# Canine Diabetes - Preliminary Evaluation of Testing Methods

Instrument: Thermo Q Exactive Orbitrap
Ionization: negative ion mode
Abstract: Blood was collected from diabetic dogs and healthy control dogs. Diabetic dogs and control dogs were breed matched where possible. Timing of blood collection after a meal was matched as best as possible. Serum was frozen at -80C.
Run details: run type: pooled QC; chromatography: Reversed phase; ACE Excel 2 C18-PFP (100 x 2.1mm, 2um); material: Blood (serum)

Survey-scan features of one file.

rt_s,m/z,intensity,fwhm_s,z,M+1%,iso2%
922,150.0308,5.0e4,2,-,-,-
922,108.0566,4.9e4,3,-,-,-
922,196.9718,4.9e4,1,-,-,-
922,124.0275,4.5e4,2,-,-,-
922,216.0890,4.1e4,3,-,-,-
922,110.0441,4.0e4,2,-,-,-
922,159.0310,3.8e4,2,-,-,-
922,123.0198,3.7e4,2,-,-,-
922,98.0355,3.6e4,1,-,-,-
923,98.9389,1.8e5,7,-,-,-
923,117.0607,9.7e4,2,-,-,-
923,116.7985,4.9e4,2,-,-,-
924,159.0675,1.6e5,1,-,-,-
924,198.0782,8.6e4,1,-,-,-
924,177.0781,6.7e4,1,-,-,-
924,210.0783,6.1e4,1,-,-,-
924,173.0466,6.0e4,1,-,-,-
924,169.0519,5.9e4,5,-,-,-
924,133.0406,5.4e4,1,-,-,-
924,161.0830,5.4e4,1,-,-,-
924,225.0892,4.9e4,1,-,-,-
924,174.0784,4.6e4,2,-,-,-
924,188.0575,4.6e4,1,-,-,-
924,237.0892,4.6e4,1,-,-,-
924,196.0627,4.5e4,1,-,-,-
924,200.0939,4.5e4,1,-,-,-
924,201.0779,4.0e4,1,-,-,-
924,152.0465,3.8e4,1,-,-,-
924,200.8588,4.4e4,95,-,-,-
925,150.0671,1.3e5,4,-,-,-
925,177.0780,8.7e4,1,-,-,-
925,189.0780,8.1e4,1,-,-,-
925,121.0405,7.3e4,1,-,-,-
925,108.0566,5.2e4,4,-,-,-
925,225.0892,4.7e4,4,-,-,-
925,216.0889,4.7e4,2,-,-,-
925,188.0577,4.6e4,1,-,-,-
925,147.0311,4.5e4,2,-,-,-
925,132.0205,4.0e4,1,-,-,-
925,191.0937,3.8e4,3,-,-,-
